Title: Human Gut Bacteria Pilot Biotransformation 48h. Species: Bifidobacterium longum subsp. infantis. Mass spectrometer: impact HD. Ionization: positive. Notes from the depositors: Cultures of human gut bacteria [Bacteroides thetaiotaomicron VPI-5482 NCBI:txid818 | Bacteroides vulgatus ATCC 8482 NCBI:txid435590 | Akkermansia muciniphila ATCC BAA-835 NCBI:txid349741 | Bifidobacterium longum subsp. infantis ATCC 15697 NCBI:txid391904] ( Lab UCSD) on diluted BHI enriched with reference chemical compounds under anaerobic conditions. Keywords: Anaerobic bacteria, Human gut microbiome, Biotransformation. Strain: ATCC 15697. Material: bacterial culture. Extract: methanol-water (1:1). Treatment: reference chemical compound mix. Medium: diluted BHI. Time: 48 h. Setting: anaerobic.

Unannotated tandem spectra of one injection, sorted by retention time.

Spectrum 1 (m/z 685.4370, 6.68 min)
[(107.968,3%) (176.066,2%) (184.886,2%) (269.871,3%) (297.133,2%) (413.278,2%) (414.275,2%) (519.262,2%) (622.034,2%) (685.438,100%)]

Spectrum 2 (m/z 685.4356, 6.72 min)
[(184.887,2%) (252.903,2%) (367.796,1%) (683.428,2%) (685.436,100%)]

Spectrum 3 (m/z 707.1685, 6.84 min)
[(73.048,3%) (107.967,4%) (162.909,3%) (184.890,9%) (223.067,9%) (224.064,4%) (225.051,5%) (284.816,3%) (286.015,4%) (299.057,4%) (300.060,5%) (301.060,9%) (323.949,3%) (355.071,8%) (356.067,7%) (357.069,8%) (358.063,3%) (359.027,3%) (361.031,5%) (369.790,5%) (373.104,4%) (375.079,3%) (431.088,6%) (551.331,3%) (707.169,100%)]

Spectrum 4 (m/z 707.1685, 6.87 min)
[(107.968,5%) (223.063,5%) (225.048,4%) (284.816,5%) (287.009,3%) (300.066,5%) (301.059,3%) (355.071,6%) (357.071,10%) (358.074,3%) (359.027,4%) (361.021,7%) (663.445,3%) (707.169,100%)]

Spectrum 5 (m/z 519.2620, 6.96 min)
[(107.966,2%) (176.068,3%) (181.083,2%) (184.891,5%) (196.998,4%) (255.122,3%) (284.810,3%) (517.375,7%) (517.431,2%) (519.264,100%)]

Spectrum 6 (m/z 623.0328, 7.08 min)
[(287.948,4%) (289.944,7%) (331.956,7%) (351.960,8%) (391.976,4%) (393.970,19%) (413.979,11%) (415.973,10%) (455.988,16%) (457.988,8%) (475.993,21%) (477.988,32%) (540.005,85%) (541.006,7%) (558.017,29%) (623.033,100%)]

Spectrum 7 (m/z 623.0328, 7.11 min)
[(289.943,4%) (290.927,5%) (329.957,4%) (331.956,8%) (351.962,6%) (353.956,5%) (393.969,13%) (413.978,10%) (415.974,12%) (455.987,17%) (457.979,4%) (475.994,22%) (477.991,31%) (540.006,83%) (541.008,9%) (558.015,32%) (623.031,100%)]

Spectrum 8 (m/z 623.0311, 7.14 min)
[(125.991,4%) (289.945,5%) (329.959,5%) (331.953,8%) (351.963,6%) (353.959,6%) (393.970,17%) (413.975,12%) (415.973,12%) (455.989,14%) (457.985,6%) (475.994,19%) (477.990,41%) (540.006,100%) (541.013,13%) (558.015,32%) (559.020,5%) (623.031,99%)]

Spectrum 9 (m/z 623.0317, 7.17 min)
[(291.940,4%) (331.954,9%) (349.967,4%) (351.959,5%) (353.951,4%) (393.969,17%) (413.976,15%) (415.975,11%) (455.988,14%) (457.984,5%) (475.993,21%) (477.989,32%) (478.986,4%) (540.006,83%) (541.007,10%) (558.016,28%) (623.032,100%)]

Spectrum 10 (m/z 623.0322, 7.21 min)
[(269.938,5%) (287.949,4%) (331.954,7%) (351.963,4%) (391.974,4%) (393.972,22%) (413.981,13%) (415.973,12%) (455.985,16%) (457.984,5%) (475.994,17%) (477.990,35%) (540.006,84%) (541.008,8%) (558.016,35%) (623.033,100%)]

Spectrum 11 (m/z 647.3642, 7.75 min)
[(107.965,9%) (175.034,3%) (184.889,6%) (196.994,4%) (211.095,5%) (237.113,4%) (380.271,4%) (559.507,4%) (587.552,4%) (608.425,13%) (609.424,7%) (645.481,5%) (645.554,4%) (647.363,100%)]

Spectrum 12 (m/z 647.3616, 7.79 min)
[(104.994,4%) (137.057,4%) (156.950,3%) (176.069,3%) (184.886,3%) (196.991,4%) (197.077,5%) (209.081,3%) (209.946,3%) (378.269,3%) (559.522,6%) (560.537,3%) (608.420,18%) (609.426,9%) (645.493,4%) (647.364,100%)]

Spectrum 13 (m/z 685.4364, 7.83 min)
[(647.366,1%) (685.436,100%)]

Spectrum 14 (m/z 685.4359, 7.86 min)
[(685.436,100%)]

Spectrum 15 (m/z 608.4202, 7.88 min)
[(137.059,4%) (176.065,6%) (183.069,4%) (195.098,6%) (196.994,8%) (233.114,4%) (237.113,6%) (247.096,5%) (253.103,4%) (295.154,4%) (310.316,5%) (321.094,4%) (337.099,6%) (408.225,5%) (520.277,6%) (608.422,100%)]

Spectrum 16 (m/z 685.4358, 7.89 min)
[(685.435,100%)]

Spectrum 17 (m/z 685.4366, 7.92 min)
[(685.436,100%)]

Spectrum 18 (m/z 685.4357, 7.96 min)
[(685.436,100%)]

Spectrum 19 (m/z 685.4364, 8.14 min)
[(685.436,100%)]

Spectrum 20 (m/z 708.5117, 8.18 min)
[(71.983,6%) (107.968,8%) (123.044,9%) (175.034,5%) (176.065,7%) (196.997,17%) (202.988,7%) (205.043,9%) (327.143,6%) (341.163,8%) (439.209,9%) (440.215,8%) (495.270,77%) (496.270,25%) (497.271,6%) (551.331,90%) (552.332,43%) (553.347,11%) (607.392,100%) (608.394,46%) (609.399,9%) (663.453,69%) (664.458,42%) (665.459,10%) (705.530,8%)]

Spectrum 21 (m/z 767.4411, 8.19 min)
[(102.128,37%) (103.131,4%) (685.436,100%) (686.440,38%) (687.442,7%)]

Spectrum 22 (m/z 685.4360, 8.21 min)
[(685.436,100%)]

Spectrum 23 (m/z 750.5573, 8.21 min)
[(86.098,31%) (88.113,100%) (89.116,4%) (495.267,11%) (551.330,10%) (607.392,11%) (608.392,4%) (663.454,10%) (685.437,42%) (686.436,9%)]

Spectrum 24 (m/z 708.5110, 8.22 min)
[(123.042,5%) (196.992,4%) (197.078,4%) (237.112,4%) (253.108,4%) (383.136,4%) (439.216,5%) (440.217,8%) (495.264,69%) (496.270,25%) (497.137,4%) (551.331,72%) (552.334,28%) (553.339,8%) (607.392,100%) (608.394,34%) (609.399,7%) (663.452,53%) (664.457,35%) (665.478,10%) (687.474,4%) (705.400,6%)]

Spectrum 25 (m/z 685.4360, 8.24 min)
[(685.436,100%)]

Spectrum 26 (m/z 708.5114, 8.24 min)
[(107.966,3%) (186.995,3%) (235.095,3%) (253.107,3%) (395.186,3%) (439.200,4%) (440.203,5%) (495.267,52%) (496.269,17%) (551.330,100%) (552.331,36%) (553.349,4%) (607.393,81%) (608.393,28%) (609.402,11%) (647.440,3%) (663.455,47%) (664.460,35%) (665.462,6%) (705.385,3%) (705.459,5%)]

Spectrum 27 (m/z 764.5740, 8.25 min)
[(101.072,4%) (102.129,41%) (103.132,4%) (685.436,100%) (686.443,24%) (687.444,5%)]

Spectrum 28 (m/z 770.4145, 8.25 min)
[(685.437,100%) (686.438,40%) (687.443,13%)]

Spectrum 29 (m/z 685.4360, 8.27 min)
[(685.436,100%)]

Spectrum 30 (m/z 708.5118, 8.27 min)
[(107.967,4%) (181.074,4%) (197.079,4%) (247.105,4%) (439.202,12%) (440.213,9%) (454.259,5%) (495.266,92%) (496.271,23%) (497.271,4%) (551.329,90%) (552.331,44%) (553.333,8%) (607.392,100%) (608.395,46%) (609.395,11%) (610.398,4%) (663.454,60%) (664.457,39%) (665.464,9%) (708.513,5%)]

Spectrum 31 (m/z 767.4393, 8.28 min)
[(102.129,26%) (685.436,100%) (686.437,41%) (687.443,9%)]

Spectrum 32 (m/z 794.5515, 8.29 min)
[(86.096,13%) (130.160,5%) (131.165,4%) (132.102,30%) (132.141,32%) (132.989,9%) (439.202,6%) (495.267,41%) (496.269,17%) (497.267,4%) (551.328,90%) (552.334,35%) (553.328,8%) (607.392,99%) (608.396,42%) (609.398,9%) (663.455,100%) (664.459,38%) (665.463,9%)]

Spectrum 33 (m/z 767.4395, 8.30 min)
[(102.129,23%) (685.437,100%) (686.440,42%) (687.445,11%)]

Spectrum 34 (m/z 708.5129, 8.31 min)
[(181.079,3%) (439.206,12%) (440.205,3%) (446.926,3%) (450.244,3%) (495.270,67%) (496.270,19%) (551.330,100%) (552.337,39%) (553.337,6%) (607.393,96%) (608.393,43%) (609.394,6%) (663.455,80%) (664.458,32%) (665.461,9%) (705.483,3%) (706.490,4%)]

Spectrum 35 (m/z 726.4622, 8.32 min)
[(685.436,100%) (686.440,47%) (687.443,12%)]

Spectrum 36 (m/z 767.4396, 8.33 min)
[(102.128,24%) (685.436,100%) (686.440,38%) (687.441,10%)]

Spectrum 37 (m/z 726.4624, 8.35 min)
[(685.437,100%) (686.441,48%) (687.444,12%)]

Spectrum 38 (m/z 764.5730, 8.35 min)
[(102.129,32%) (685.438,100%) (686.439,30%) (687.441,6%)]

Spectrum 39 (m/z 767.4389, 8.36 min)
[(102.129,21%) (685.437,100%) (686.441,41%) (687.446,6%)]

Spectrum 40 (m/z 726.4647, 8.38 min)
[(685.436,100%) (686.440,46%) (687.443,12%)]
